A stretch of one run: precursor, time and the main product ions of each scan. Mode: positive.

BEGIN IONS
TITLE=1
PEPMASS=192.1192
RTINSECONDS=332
81.0706 134
119.0459 999
119.0850 236
120.0492 181
121.0394 173
157.0150 157
165.1255 189
167.0359 157
180.0798 189
END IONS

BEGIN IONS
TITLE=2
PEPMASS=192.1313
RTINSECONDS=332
99.9471 103
100.0702 114
119.0484 999
120.0472 194
135.0341 120
145.0712 160
152.1474 154
153.0899 137
162.9896 97
166.9802 183
END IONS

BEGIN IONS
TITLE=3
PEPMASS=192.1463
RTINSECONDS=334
109.0614 268
119.0458 999
120.0490 200
134.9503 175
135.0437 100
152.9834 100
154.9693 112
159.0126 169
END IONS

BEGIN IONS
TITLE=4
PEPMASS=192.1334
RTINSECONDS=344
95.0596 96
109.9711 139
119.0483 999
135.0427 86
167.0324 134
175.1145 134
END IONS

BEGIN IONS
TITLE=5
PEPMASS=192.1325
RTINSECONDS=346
100.0767 236
119.0147 236
119.0479 999
128.9854 273
135.0377 217
150.1006 198
174.9893 311
END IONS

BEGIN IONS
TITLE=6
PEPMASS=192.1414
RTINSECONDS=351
76.9313 95
82.0765 54
100.0721 71
119.0481 666
192.1378 999
END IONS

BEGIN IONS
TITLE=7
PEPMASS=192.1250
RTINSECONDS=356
91.0537 169
117.9745 197
119.0488 999
135.0413 401
150.9379 148
END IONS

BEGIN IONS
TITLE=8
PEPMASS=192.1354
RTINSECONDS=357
81.0359 71
91.0529 107
116.9578 45
119.0497 450
151.9563 42
171.0381 85
192.1375 999
END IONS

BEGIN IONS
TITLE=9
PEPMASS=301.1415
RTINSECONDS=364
101.0458 55
109.1035 75
135.0274 75
157.0186 58
165.0666 95
170.9964 55
201.0809 106
214.8547 72
235.0811 116
239.0409 55
241.2333 55
245.0661 58
275.1631 72
279.0161 99
282.2809 102
291.1802 82
299.2703 58
301.1438 999
END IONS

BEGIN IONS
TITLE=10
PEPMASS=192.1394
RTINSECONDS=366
91.0512 26
119.0480 214
126.0499 49
135.0450 49
137.0842 42
166.0703 32
192.1378 999
END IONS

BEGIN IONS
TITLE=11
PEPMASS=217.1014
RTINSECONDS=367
121.0358 80
151.1079 51
152.1564 80
176.0973 88
181.0575 114
217.1034 999
END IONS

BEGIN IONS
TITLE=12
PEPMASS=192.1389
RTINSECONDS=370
102.9475 71
119.0478 383
120.0541 118
121.0522 40
135.0417 65
147.1195 45
150.9334 42
192.1399 999
END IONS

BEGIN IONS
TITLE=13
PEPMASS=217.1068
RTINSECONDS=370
152.9488 94
194.0967 102
205.0146 94
217.1053 999
END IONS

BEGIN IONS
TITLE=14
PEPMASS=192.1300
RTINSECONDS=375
100.0783 98
105.9637 120
119.0493 999
120.0488 218
177.9977 191
188.0430 180
END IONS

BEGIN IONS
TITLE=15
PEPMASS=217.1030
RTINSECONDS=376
84.9586 44
91.0498 67
165.9757 64
176.9346 67
183.1046 72
187.0700 97
198.1084 69
198.9693 105
208.1092 58
215.0886 47
217.1038 999
END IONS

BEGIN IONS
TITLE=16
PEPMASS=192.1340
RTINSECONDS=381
100.0767 98
119.0472 999
120.0492 103
149.9420 122
END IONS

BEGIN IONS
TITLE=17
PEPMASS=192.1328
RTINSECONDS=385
79.0539 155
119.0474 999
120.0518 269
135.0472 129
167.9405 155
168.9449 98
174.0977 140
END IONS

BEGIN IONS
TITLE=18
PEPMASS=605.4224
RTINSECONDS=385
139.0762 86
160.0097 60
189.0098 73
207.0559 89
232.8390 70
233.2549 57
357.2191 64
374.9240 92
381.2229 89
391.1701 64
409.1619 80
422.3341 111
425.9791 57
483.3891 60
489.2050 86
537.1392 64
552.3466 60
605.4276 999
END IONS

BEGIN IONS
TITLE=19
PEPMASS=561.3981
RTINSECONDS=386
136.0060 97
190.8955 76
234.1197 76
250.0747 86
281.0026 90
281.0742 83
336.0565 111
367.2536 107
376.7182 97
421.8023 80
423.3180 80
424.5048 93
430.3333 80
434.9519 86
455.2275 131
516.0107 83
517.5154 90
561.3998 999
END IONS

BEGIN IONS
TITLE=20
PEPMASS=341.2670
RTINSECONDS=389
118.9182 56
163.0741 51
206.0280 64
212.8605 42
312.6918 54
317.0602 66
323.1521 93
330.6680 44
339.1786 46
339.3413 49
341.2690 999
END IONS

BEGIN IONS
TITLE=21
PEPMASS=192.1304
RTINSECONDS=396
113.9643 362
119.0469 999
120.0389 482
135.0446 310
148.0896 362
185.9626 293
END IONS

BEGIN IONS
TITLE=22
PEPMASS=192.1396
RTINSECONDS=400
119.0513 230
120.0515 81
128.9955 48
132.9862 40
151.0880 31
164.9820 33
176.0799 40
188.0243 48
190.1301 38
192.1385 999
END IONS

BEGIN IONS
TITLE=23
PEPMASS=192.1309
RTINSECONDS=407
119.0103 172
119.0482 999
120.0540 250
121.0540 226
122.0733 179
END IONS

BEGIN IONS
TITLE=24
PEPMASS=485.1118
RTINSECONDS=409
159.1035 52
225.1204 50
235.2044 38
249.1172 54
251.0701 57
272.9736 54
283.0423 44
299.1058 46
350.2037 42
358.8924 42
372.8394 38
410.9042 75
414.1839 34
421.1594 59
439.3392 46
445.0714 42
476.7766 50
485.1139 999
END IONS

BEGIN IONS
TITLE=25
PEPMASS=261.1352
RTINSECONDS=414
82.9444 624
130.9998 924
163.9850 749
259.2357 999
END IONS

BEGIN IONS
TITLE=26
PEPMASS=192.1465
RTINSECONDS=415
119.0491 999
135.0428 396
150.9372 207
165.0157 207
END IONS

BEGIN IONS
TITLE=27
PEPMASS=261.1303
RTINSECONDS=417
143.9408 63
219.0455 42
234.9824 78
238.8835 56
259.2823 71
261.1310 999
END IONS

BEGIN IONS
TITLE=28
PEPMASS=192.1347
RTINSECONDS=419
119.0491 471
122.0708 73
164.1002 56
192.1362 999
END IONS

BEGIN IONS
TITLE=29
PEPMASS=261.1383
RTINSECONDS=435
145.0728 999
162.9918 946
259.1241 841
END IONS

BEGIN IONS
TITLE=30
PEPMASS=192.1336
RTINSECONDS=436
100.0756 72
119.0511 255
120.0839 27
133.0723 33
134.8869 40
146.8686 32
190.1322 45
192.1374 999
END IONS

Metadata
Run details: a blank or control run
